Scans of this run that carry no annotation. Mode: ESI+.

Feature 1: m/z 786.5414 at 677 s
- m/z: 122.099 Int.: 28
- m/z: 124.089 Int.: 100
- m/z: 125.092 Int.: 12
- m/z: 146.983 Int.: 13
- m/z: 184.075 Int.: 24
- m/z: 495.266 Int.: 10
- m/z: 551.329 Int.: 24
- m/z: 552.335 Int.: 7
- m/z: 599.499 Int.: 8
- m/z: 600.498 Int.: 6
- m/z: 607.394 Int.: 39
- m/z: 608.390 Int.: 16
- m/z: 663.452 Int.: 37
- m/z: 664.460 Int.: 20
- m/z: 723.496 Int.: 11
- m/z: 724.497 Int.: 7
- m/z: 782.566 Int.: 13
- m/z: 783.570 Int.: 11

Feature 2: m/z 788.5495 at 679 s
- m/z: 122.101 Int.: 13
- m/z: 124.088 Int.: 78
- m/z: 184.077 Int.: 100
- m/z: 186.082 Int.: 6
- m/z: 295.126 Int.: 4
- m/z: 496.277 Int.: 6
- m/z: 551.342 Int.: 15
- m/z: 552.336 Int.: 10
- m/z: 607.388 Int.: 23
- m/z: 608.384 Int.: 16
- m/z: 645.474 Int.: 7
- m/z: 663.450 Int.: 15
- m/z: 664.449 Int.: 12
- m/z: 743.465 Int.: 6
- m/z: 785.498 Int.: 5
- m/z: 785.655 Int.: 6
- m/z: 786.503 Int.: 9
- m/z: 786.601 Int.: 8

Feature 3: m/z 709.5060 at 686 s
- m/z: 90.979 Int.: 10
- m/z: 123.045 Int.: 3
- m/z: 251.130 Int.: 3
- m/z: 281.136 Int.: 3
- m/z: 326.167 Int.: 4
- m/z: 411.193 Int.: 3
- m/z: 591.500 Int.: 3
- m/z: 641.514 Int.: 100
- m/z: 642.443 Int.: 5
- m/z: 642.516 Int.: 43
- m/z: 643.511 Int.: 10
- m/z: 706.482 Int.: 3
- m/z: 707.168 Int.: 3

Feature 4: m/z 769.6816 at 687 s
- m/z: 179.004 Int.: 14
- m/z: 181.089 Int.: 5
- m/z: 195.002 Int.: 6
- m/z: 219.035 Int.: 7
- m/z: 229.005 Int.: 9
- m/z: 249.078 Int.: 6
- m/z: 267.103 Int.: 6
- m/z: 277.139 Int.: 5
- m/z: 393.225 Int.: 5
- m/z: 439.229 Int.: 7
- m/z: 498.803 Int.: 6
- m/z: 641.503 Int.: 100
- m/z: 642.516 Int.: 53
- m/z: 643.518 Int.: 11
- m/z: 644.532 Int.: 8
- m/z: 727.463 Int.: 6
- m/z: 767.506 Int.: 6
- m/z: 769.671 Int.: 65

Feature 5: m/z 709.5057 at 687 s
- m/z: 90.978 Int.: 10
- m/z: 181.084 Int.: 3
- m/z: 325.211 Int.: 3
- m/z: 337.194 Int.: 2
- m/z: 349.200 Int.: 3
- m/z: 421.222 Int.: 3
- m/z: 423.226 Int.: 2
- m/z: 641.510 Int.: 100
- m/z: 642.510 Int.: 50
- m/z: 643.516 Int.: 10
- m/z: 663.507 Int.: 4
- m/z: 707.164 Int.: 5
- m/z: 707.511 Int.: 3

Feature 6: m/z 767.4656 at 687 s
- m/z: 104.994 Int.: 5
- m/z: 148.983 Int.: 5
- m/z: 184.076 Int.: 5
- m/z: 212.000 Int.: 4
- m/z: 213.012 Int.: 7
- m/z: 281.108 Int.: 4
- m/z: 385.185 Int.: 5
- m/z: 529.263 Int.: 6
- m/z: 641.511 Int.: 100
- m/z: 642.510 Int.: 51
- m/z: 643.520 Int.: 11
- m/z: 763.591 Int.: 6

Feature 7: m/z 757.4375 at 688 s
- m/z: 80.948 Int.: 2
- m/z: 86.100 Int.: 4
- m/z: 125.000 Int.: 3
- m/z: 184.076 Int.: 100
- m/z: 185.078 Int.: 6
- m/z: 265.147 Int.: 2
- m/z: 496.339 Int.: 2
- m/z: 641.510 Int.: 45
- m/z: 642.509 Int.: 19
- m/z: 697.490 Int.: 3

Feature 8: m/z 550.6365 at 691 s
- m/z: 123.045 Int.: 5
- m/z: 137.056 Int.: 5
- m/z: 155.070 Int.: 6
- m/z: 166.124 Int.: 5
- m/z: 193.083 Int.: 4
- m/z: 239.087 Int.: 5
- m/z: 277.147 Int.: 5
- m/z: 291.124 Int.: 4
- m/z: 298.352 Int.: 8
- m/z: 309.166 Int.: 5
- m/z: 322.174 Int.: 5
- m/z: 347.191 Int.: 6
- m/z: 351.177 Int.: 5
- m/z: 435.045 Int.: 4
- m/z: 437.195 Int.: 4
- m/z: 491.262 Int.: 4
- m/z: 547.286 Int.: 5
- m/z: 550.630 Int.: 100

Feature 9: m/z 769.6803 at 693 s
- m/z: 179.002 Int.: 11
- m/z: 184.073 Int.: 5
- m/z: 196.978 Int.: 5
- m/z: 210.991 Int.: 5
- m/z: 271.117 Int.: 5
- m/z: 293.142 Int.: 8
- m/z: 311.163 Int.: 5
- m/z: 367.180 Int.: 5
- m/z: 381.187 Int.: 7
- m/z: 397.185 Int.: 6
- m/z: 615.496 Int.: 5
- m/z: 641.511 Int.: 100
- m/z: 641.581 Int.: 6
- m/z: 642.516 Int.: 38
- m/z: 643.518 Int.: 11
- m/z: 767.482 Int.: 7
- m/z: 767.709 Int.: 8
- m/z: 769.669 Int.: 48

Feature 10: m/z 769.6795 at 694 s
- m/z: 89.060 Int.: 5
- m/z: 164.014 Int.: 6
- m/z: 180.979 Int.: 6
- m/z: 184.075 Int.: 19
- m/z: 194.997 Int.: 8
- m/z: 195.995 Int.: 6
- m/z: 293.135 Int.: 8
- m/z: 295.154 Int.: 5
- m/z: 395.172 Int.: 5
- m/z: 451.268 Int.: 5
- m/z: 513.283 Int.: 5
- m/z: 641.509 Int.: 100
- m/z: 642.517 Int.: 23
- m/z: 707.495 Int.: 5
- m/z: 767.410 Int.: 7
- m/z: 769.674 Int.: 51

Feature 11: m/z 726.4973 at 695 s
- m/z: 107.976 Int.: 4
- m/z: 317.222 Int.: 3
- m/z: 363.181 Int.: 4
- m/z: 391.750 Int.: 4
- m/z: 685.435 Int.: 100
- m/z: 686.435 Int.: 37
- m/z: 687.439 Int.: 12

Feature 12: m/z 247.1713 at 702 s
- m/z: 83.062 Int.: 12
- m/z: 107.062 Int.: 9
- m/z: 124.089 Int.: 100
- m/z: 125.093 Int.: 12
- m/z: 148.090 Int.: 27
- m/z: 163.094 Int.: 5
- m/z: 165.113 Int.: 5

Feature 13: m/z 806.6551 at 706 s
- m/z: 86.098 Int.: 4
- m/z: 146.983 Int.: 9
- m/z: 184.076 Int.: 13
- m/z: 185.073 Int.: 4
- m/z: 226.950 Int.: 4
- m/z: 295.149 Int.: 3
- m/z: 465.254 Int.: 4
- m/z: 624.568 Int.: 4
- m/z: 625.513 Int.: 8
- m/z: 749.507 Int.: 5
- m/z: 806.650 Int.: 100

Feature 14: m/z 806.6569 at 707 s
- m/z: 146.985 Int.: 5
- m/z: 158.961 Int.: 5
- m/z: 175.040 Int.: 4
- m/z: 184.076 Int.: 10
- m/z: 209.084 Int.: 4
- m/z: 264.275 Int.: 6
- m/z: 477.302 Int.: 5
- m/z: 603.532 Int.: 5
- m/z: 625.517 Int.: 4
- m/z: 752.509 Int.: 3
- m/z: 788.042 Int.: 4
- m/z: 806.647 Int.: 100

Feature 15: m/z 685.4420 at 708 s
- m/z: 193.091 Int.: 5
- m/z: 195.101 Int.: 4
- m/z: 209.081 Int.: 4
- m/z: 323.152 Int.: 3
- m/z: 629.504 Int.: 4
- m/z: 682.632 Int.: 3
- m/z: 682.876 Int.: 3
- m/z: 683.633 Int.: 3
- m/z: 685.435 Int.: 100

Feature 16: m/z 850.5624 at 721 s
- m/z: 86.099 Int.: 6
- m/z: 123.043 Int.: 6
- m/z: 146.987 Int.: 6
- m/z: 205.045 Int.: 5
- m/z: 226.954 Int.: 8
- m/z: 251.096 Int.: 5
- m/z: 577.516 Int.: 10
- m/z: 599.499 Int.: 20
- m/z: 600.501 Int.: 9
- m/z: 617.511 Int.: 15
- m/z: 723.481 Int.: 21
- m/z: 723.509 Int.: 24
- m/z: 724.495 Int.: 22
- m/z: 780.557 Int.: 9
- m/z: 782.572 Int.: 100
- m/z: 783.567 Int.: 43
- m/z: 784.568 Int.: 13
- m/z: 848.542 Int.: 7

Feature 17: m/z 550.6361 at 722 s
- m/z: 123.045 Int.: 4
- m/z: 249.126 Int.: 4
- m/z: 282.284 Int.: 4
- m/z: 293.141 Int.: 5
- m/z: 295.152 Int.: 4
- m/z: 333.175 Int.: 4
- m/z: 342.133 Int.: 4
- m/z: 355.064 Int.: 4
- m/z: 547.352 Int.: 4
- m/z: 550.632 Int.: 100

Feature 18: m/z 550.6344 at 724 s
- m/z: 80.952 Int.: 4
- m/z: 107.969 Int.: 5
- m/z: 123.042 Int.: 5
- m/z: 226.953 Int.: 4
- m/z: 298.347 Int.: 6
- m/z: 300.089 Int.: 3
- m/z: 307.151 Int.: 4
- m/z: 341.204 Int.: 4
- m/z: 363.205 Int.: 3
- m/z: 423.183 Int.: 4
- m/z: 455.166 Int.: 3
- m/z: 547.267 Int.: 3
- m/z: 547.345 Int.: 6
- m/z: 550.632 Int.: 100

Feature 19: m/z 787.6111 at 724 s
- m/z: 146.983 Int.: 9
- m/z: 164.011 Int.: 6
- m/z: 184.075 Int.: 100
- m/z: 185.080 Int.: 7
- m/z: 578.521 Int.: 4
- m/z: 599.499 Int.: 3
- m/z: 600.502 Int.: 9
- m/z: 601.508 Int.: 4
- m/z: 623.504 Int.: 3
- m/z: 645.489 Int.: 10
- m/z: 649.517 Int.: 5
- m/z: 724.499 Int.: 7
- m/z: 725.501 Int.: 5
- m/z: 743.469 Int.: 6
- m/z: 744.464 Int.: 4
- m/z: 783.567 Int.: 14
- m/z: 784.574 Int.: 7
- m/z: 787.603 Int.: 5

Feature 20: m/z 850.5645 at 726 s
- m/z: 86.099 Int.: 3
- m/z: 90.980 Int.: 4
- m/z: 146.983 Int.: 5
- m/z: 184.074 Int.: 12
- m/z: 599.498 Int.: 15
- m/z: 600.499 Int.: 7
- m/z: 711.524 Int.: 4
- m/z: 722.552 Int.: 6
- m/z: 723.491 Int.: 23
- m/z: 724.496 Int.: 10
- m/z: 781.576 Int.: 3
- m/z: 781.620 Int.: 9
- m/z: 782.566 Int.: 100
- m/z: 783.568 Int.: 63
- m/z: 784.487 Int.: 6
- m/z: 784.570 Int.: 16
- m/z: 785.585 Int.: 3
- m/z: 850.562 Int.: 4

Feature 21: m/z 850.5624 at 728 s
- m/z: 146.984 Int.: 9
- m/z: 184.076 Int.: 6
- m/z: 226.953 Int.: 5
- m/z: 577.518 Int.: 4
- m/z: 599.504 Int.: 12
- m/z: 600.501 Int.: 4
- m/z: 711.530 Int.: 4
- m/z: 722.546 Int.: 4
- m/z: 723.493 Int.: 25
- m/z: 724.495 Int.: 8
- m/z: 725.492 Int.: 3
- m/z: 781.622 Int.: 10
- m/z: 782.565 Int.: 100
- m/z: 783.571 Int.: 54
- m/z: 784.572 Int.: 14
- m/z: 785.581 Int.: 2

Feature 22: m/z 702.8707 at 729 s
- m/z: 90.978 Int.: 8
- m/z: 158.967 Int.: 18
- m/z: 184.076 Int.: 13
- m/z: 226.954 Int.: 100
- m/z: 227.953 Int.: 6
- m/z: 294.939 Int.: 9
- m/z: 362.927 Int.: 25
- m/z: 430.917 Int.: 12
- m/z: 498.908 Int.: 3

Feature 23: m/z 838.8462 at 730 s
- m/z: 86.099 Int.: 14
- m/z: 146.984 Int.: 19
- m/z: 158.965 Int.: 13
- m/z: 184.076 Int.: 67
- m/z: 226.953 Int.: 100
- m/z: 294.939 Int.: 14
- m/z: 362.928 Int.: 86
- m/z: 430.915 Int.: 100
- m/z: 498.898 Int.: 24
- m/z: 566.894 Int.: 26
- m/z: 652.603 Int.: 21
- m/z: 776.593 Int.: 34
- m/z: 777.595 Int.: 26
- m/z: 778.606 Int.: 17
- m/z: 835.608 Int.: 28
- m/z: 835.665 Int.: 45
- m/z: 836.607 Int.: 22
- m/z: 836.668 Int.: 40

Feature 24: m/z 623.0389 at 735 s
- m/z: 214.918 Int.: 13
- m/z: 267.948 Int.: 4
- m/z: 331.959 Int.: 4
- m/z: 351.962 Int.: 6
- m/z: 393.968 Int.: 7
- m/z: 413.980 Int.: 11
- m/z: 415.972 Int.: 6
- m/z: 455.986 Int.: 8
- m/z: 475.992 Int.: 15
- m/z: 477.990 Int.: 27
- m/z: 478.978 Int.: 5
- m/z: 540.006 Int.: 83
- m/z: 541.016 Int.: 10
- m/z: 558.019 Int.: 22
- m/z: 623.032 Int.: 100

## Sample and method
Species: Homo sapiens
MS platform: maXis
Clinical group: inflammatory bowel disease
Material: blood serum
Study: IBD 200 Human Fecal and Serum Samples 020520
